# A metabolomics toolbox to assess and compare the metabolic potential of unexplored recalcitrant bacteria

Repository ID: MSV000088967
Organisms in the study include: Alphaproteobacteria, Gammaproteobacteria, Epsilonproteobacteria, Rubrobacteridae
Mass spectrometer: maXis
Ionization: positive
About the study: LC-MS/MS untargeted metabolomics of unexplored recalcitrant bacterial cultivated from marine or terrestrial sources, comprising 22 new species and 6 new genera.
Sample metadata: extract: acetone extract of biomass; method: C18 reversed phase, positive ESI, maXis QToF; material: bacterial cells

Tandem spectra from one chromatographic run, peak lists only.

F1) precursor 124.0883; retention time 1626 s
<mass_to_charge>62.929 64.927 77.038 79.054 82.065 83.060 106.065 107.072 121.088 121.966 122.096 124.087</mass_to_charge>
<relInt>530 648 320 380 214 488 468 196 187 152 5078 10000</relInt>

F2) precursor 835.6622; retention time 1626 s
<mass_to_charge>90.977 226.952 362.926 430.914 767.518 768.020 835.661</mass_to_charge>
<relInt>1220 1085 858 898 627 410 10000</relInt>

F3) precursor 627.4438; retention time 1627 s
<mass_to_charge>311.294 627.443</mass_to_charge>
<relInt>65 10000</relInt>

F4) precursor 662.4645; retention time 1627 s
<mass_to_charge>256.962 309.278 337.310 627.442 627.944 628.446 628.948 662.464</mass_to_charge>
<relInt>56 87 58 852 678 250 107 10000</relInt>

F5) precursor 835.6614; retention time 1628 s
<mass_to_charge>90.976 158.964 226.952 362.926 430.914 662.962 767.518 768.019 835.663</mass_to_charge>
<relInt>1274 325 1343 983 728 378 356 452 10000</relInt>

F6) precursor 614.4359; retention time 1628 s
<mass_to_charge>613.428 614.435</mass_to_charge>
<relInt>260 10000</relInt>

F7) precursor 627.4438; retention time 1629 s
<mass_to_charge>627.443</mass_to_charge>
<relInt>10000</relInt>

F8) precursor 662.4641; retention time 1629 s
<mass_to_charge>256.962 309.281 337.310 627.444 627.946 628.448 628.950 662.465</mass_to_charge>
<relInt>60 77 56 538 426 232 58 10000</relInt>

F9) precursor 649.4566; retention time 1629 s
<mass_to_charge>614.437 614.940 647.437 649.457</mass_to_charge>
<relInt>212 210 188 10000</relInt>

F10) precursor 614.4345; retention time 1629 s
<mass_to_charge>614.436</mass_to_charge>
<relInt>10000</relInt>

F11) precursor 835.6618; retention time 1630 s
<mass_to_charge>90.976 226.952 362.927 430.912 662.963 802.542 803.046 803.545 835.661</mass_to_charge>
<relInt>1403 1434 967 664 326 722 468 332 10000</relInt>

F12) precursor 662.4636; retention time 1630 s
<mass_to_charge>256.962 309.279 337.310 627.442 627.944 628.445 662.464</mass_to_charge>
<relInt>66 77 63 360 333 113 10000</relInt>

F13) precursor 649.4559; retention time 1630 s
<mass_to_charge>614.434 649.457</mass_to_charge>
<relInt>192 10000</relInt>

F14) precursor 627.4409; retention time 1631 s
<mass_to_charge>626.432 627.443</mass_to_charge>
<relInt>52 10000</relInt>

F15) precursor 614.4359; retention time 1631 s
<mass_to_charge>613.427 614.435</mass_to_charge>
<relInt>165 10000</relInt>

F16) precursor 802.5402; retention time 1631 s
<mass_to_charge>309.279 800.564 802.540</mass_to_charge>
<relInt>439 207 10000</relInt>

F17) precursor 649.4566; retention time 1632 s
<mass_to_charge>226.951 309.279 311.295 614.435 614.940 647.434 649.457</mass_to_charge>
<relInt>56 84 90 133 71 69 10000</relInt>

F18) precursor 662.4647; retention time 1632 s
<mass_to_charge>309.279 337.310 627.444 627.944 628.445 662.464</mass_to_charge>
<relInt>81 64 291 211 141 10000</relInt>

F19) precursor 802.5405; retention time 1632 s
<mass_to_charge>226.951 309.279 800.063 800.567 802.540</mass_to_charge>
<relInt>124 615 164 123 10000</relInt>

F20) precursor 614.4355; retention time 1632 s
<mass_to_charge>226.952 614.435</mass_to_charge>
<relInt>160 10000</relInt>

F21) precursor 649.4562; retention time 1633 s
<mass_to_charge>309.279 311.294 649.456</mass_to_charge>
<relInt>95 87 10000</relInt>

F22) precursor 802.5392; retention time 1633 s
<mass_to_charge>226.951 309.279 310.283 800.061 800.561 802.540</mass_to_charge>
<relInt>77 614 126 97 107 10000</relInt>

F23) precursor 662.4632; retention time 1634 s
<mass_to_charge>309.277 337.310 627.444 627.944 628.447 662.464</mass_to_charge>
<relInt>81 62 169 118 65 10000</relInt>

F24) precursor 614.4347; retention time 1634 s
<mass_to_charge>613.427 614.436</mass_to_charge>
<relInt>305 10000</relInt>

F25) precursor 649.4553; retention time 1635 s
<mass_to_charge>309.279 311.294 649.456</mass_to_charge>
<relInt>117 130 10000</relInt>

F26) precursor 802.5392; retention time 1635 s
<mass_to_charge>90.976 226.951 309.279 310.281 649.452 800.062 800.565 802.540</mass_to_charge>
<relInt>55 61 572 126 53 75 118 10000</relInt>

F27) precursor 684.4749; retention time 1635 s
<mass_to_charge>649.456 649.958 650.458 650.961 684.477</mass_to_charge>
<relInt>5762 5015 1844 601 10000</relInt>

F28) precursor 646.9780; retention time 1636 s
<mass_to_charge>309.278 310.281 311.294 312.298</mass_to_charge>
<relInt>8130 1316 10000 1844</relInt>

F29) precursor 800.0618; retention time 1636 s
<mass_to_charge>83.086 226.952 309.279 310.282 662.463 662.967 800.062</mass_to_charge>
<relInt>729 597 10000 2512 589 593 2273</relInt>

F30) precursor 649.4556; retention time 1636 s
<mass_to_charge>309.279 311.294 649.456</mass_to_charge>
<relInt>108 123 10000</relInt>

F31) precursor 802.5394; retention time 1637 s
<mass_to_charge>309.278 310.283 649.456 800.066 800.564 802.539</mass_to_charge>
<relInt>611 151 51 93 97 10000</relInt>

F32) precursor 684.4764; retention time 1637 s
<mass_to_charge>649.456 649.957 650.459 650.960 651.461 684.477</mass_to_charge>
<relInt>3691 2942 1128 334 121 10000</relInt>

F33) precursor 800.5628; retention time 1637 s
<mass_to_charge>69.070 83.085 271.152 309.279 310.282 800.566</mass_to_charge>
<relInt>462 665 467 10000 2073 2406</relInt>

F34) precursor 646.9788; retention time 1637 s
<mass_to_charge>309.278 310.280 311.294 312.298</mass_to_charge>
<relInt>7939 1864 10000 2522</relInt>

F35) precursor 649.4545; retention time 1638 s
<mass_to_charge>309.279 311.294 649.455</mass_to_charge>
<relInt>110 132 10000</relInt>

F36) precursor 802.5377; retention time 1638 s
<mass_to_charge>309.278 310.282 800.060 800.567 802.540</mass_to_charge>
<relInt>540 147 90 96 10000</relInt>

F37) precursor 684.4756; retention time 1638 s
<mass_to_charge>226.952 309.279 337.310 649.455 649.957 650.458 650.960 684.476</mass_to_charge>
<relInt>82 97 135 2314 1761 707 236 10000</relInt>

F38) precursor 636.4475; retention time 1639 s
<mass_to_charge>90.977 158.964 226.951 294.939 362.927 634.454 636.448</mass_to_charge>
<relInt>1617 362 3550 259 814 346 10000</relInt>

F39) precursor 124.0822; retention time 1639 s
<mass_to_charge>62.929 64.927 77.039 79.054 82.065 83.060 106.065 107.072 120.080 121.088 121.966 122.096</mass_to_charge>
<relInt>844 1123 373 766 266 1320 686 408 221 226 294 10000</relInt>

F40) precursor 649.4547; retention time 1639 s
<mass_to_charge>309.279 311.295 649.456</mass_to_charge>
<relInt>108 102 10000</relInt>

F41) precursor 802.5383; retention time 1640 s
<mass_to_charge>226.952 309.278 310.282 800.063 800.565 802.541</mass_to_charge>
<relInt>57 536 161 87 66 10000</relInt>

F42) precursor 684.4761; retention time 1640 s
<mass_to_charge>309.281 337.310 649.456 649.958 650.458 650.963 684.477</mass_to_charge>
<relInt>108 104 1410 1045 445 149 10000</relInt>

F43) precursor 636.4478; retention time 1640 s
<mass_to_charge>90.977 158.964 226.951 294.938 362.926 430.914 634.455 636.447</mass_to_charge>
<relInt>1281 334 3188 356 672 304 210 10000</relInt>

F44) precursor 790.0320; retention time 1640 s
<mass_to_charge>90.977 226.952 362.926 788.516 790.033</mass_to_charge>
<relInt>523 945 327 340 10000</relInt>

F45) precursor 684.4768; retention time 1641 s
<mass_to_charge>90.976 226.951 649.457 649.958 650.461 650.962 651.460 684.478</mass_to_charge>
<relInt>84 184 2515 1736 895 256 82 10000</relInt>

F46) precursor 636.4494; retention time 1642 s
<mass_to_charge>90.977 158.964 226.952 227.955 294.939 362.926 430.914 636.448</mass_to_charge>
<relInt>4204 1311 10000 390 739 1798 930 492</relInt>

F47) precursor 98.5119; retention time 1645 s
<mass_to_charge>55.934 57.934 59.930 68.993 72.937 74.937 77.998 78.999 81.937 82.996 86.006 87.004 88.004 89.002 96.009 97.009</mass_to_charge>
<relInt>971 833 509 573 3689 430 3494 924 2144 1501 384 10000 2225 695 1816 2185</relInt>

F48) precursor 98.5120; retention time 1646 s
<mass_to_charge>55.934 57.934 59.930 68.993 70.941 72.937 77.001 77.998 78.999 81.937 82.996 86.006 87.004 88.004 89.002 96.009 96.999 97.010</mass_to_charge>
<relInt>907 690 503 452 380 4302 402 4409 1033 2327 2056 703 10000 1760 1024 2063 324 1305</relInt>

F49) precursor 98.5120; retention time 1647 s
<mass_to_charge>55.934 57.935 59.930 68.993 72.937 77.998 78.999 81.937 82.996 83.996 86.006 87.004 88.004 89.002 90.948 96.009 97.000 97.009</mass_to_charge>
<relInt>1067 373 320 781 4084 5693 767 2063 2451 468 612 10000 1688 726 317 1412 591 1315</relInt>

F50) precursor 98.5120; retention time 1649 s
<mass_to_charge>55.934 57.934 68.993 72.937 77.998 78.998 81.937 82.996 86.006 87.004 88.004 89.002 90.948 96.009 97.000 97.009</mass_to_charge>
<relInt>1069 438 404 4365 5332 700 2125 2542 648 10000 1553 561 428 1755 519 930</relInt>

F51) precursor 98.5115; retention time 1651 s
<mass_to_charge>55.934 68.993 72.937 77.998 78.999 81.937 82.996 86.006 87.004 88.004 90.948 96.009 97.010</mass_to_charge>
<relInt>726 435 3479 4360 543 1991 1760 406 10000 772 387 2252 753</relInt>

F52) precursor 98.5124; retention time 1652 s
<mass_to_charge>55.934 57.934 68.993 72.937 77.999 78.999 81.937 82.996 86.006 87.004 88.004 89.002 90.948 96.009 97.000 97.010</mass_to_charge>
<relInt>491 252 665 3291 5186 522 1333 2272 449 10000 929 410 233 1927 374 674</relInt>

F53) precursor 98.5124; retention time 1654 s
<mass_to_charge>55.934 57.935 68.993 72.937 77.999 78.999 81.937 82.996 86.006 87.004 88.004 96.009 97.000 97.010</mass_to_charge>
<relInt>693 398 771 4355 4319 421 1990 1632 459 10000 952 1996 497 527</relInt>

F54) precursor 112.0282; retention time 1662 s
<mass_to_charge>55.934 68.993 70.941 72.937 77.999 78.999 81.937 82.997 84.015 87.004 88.004 89.002 90.948 93.021 96.010 97.010 99.948 100.943 109.944</mass_to_charge>
<relInt>394 371 807 10000 2573 370 534 1197 687 5894 1306 358 498 632 943 765 849 851 978</relInt>

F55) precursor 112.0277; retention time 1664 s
<mass_to_charge>55.934 66.005 70.941 72.937 75.009 77.999 78.999 81.938 82.980 82.997 84.015 87.004 88.004 90.948 93.020 96.009 97.009 98.001 99.948 100.944 109.944</mass_to_charge>
<relInt>687 537 679 10000 451 2715 629 869 405 1090 872 5527 691 674 443 1009 755 621 713 978 1182</relInt>

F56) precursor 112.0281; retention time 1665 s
<mass_to_charge>55.934 66.004 68.994 70.942 72.937 77.999 81.937 82.981 82.996 84.015 87.004 88.004 90.948 93.021 96.009 97.010 100.943 109.943</mass_to_charge>
<relInt>828 570 544 802 10000 1910 1058 531 876 622 6411 961 641 558 1376 948 1403 766</relInt>

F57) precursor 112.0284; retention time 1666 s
<mass_to_charge>55.935 66.004 70.942 72.937 75.010 77.999 81.938 82.996 84.015 87.004 88.004 90.948 93.021 96.010 99.948 100.944 109.944</mass_to_charge>
<relInt>786 543 836 10000 528 3225 866 864 897 5840 969 844 1114 866 735 1272 873</relInt>

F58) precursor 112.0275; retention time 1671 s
<mass_to_charge>55.934 70.942 72.937 75.010 77.998 81.937 82.980 82.997 84.015 87.004 88.004 89.002 90.948 93.021 96.010 99.948 100.943 109.944</mass_to_charge>
<relInt>787 712 10000 1212 2231 905 940 919 1213 4958 758 626 716 881 1185 591 911 875</relInt>
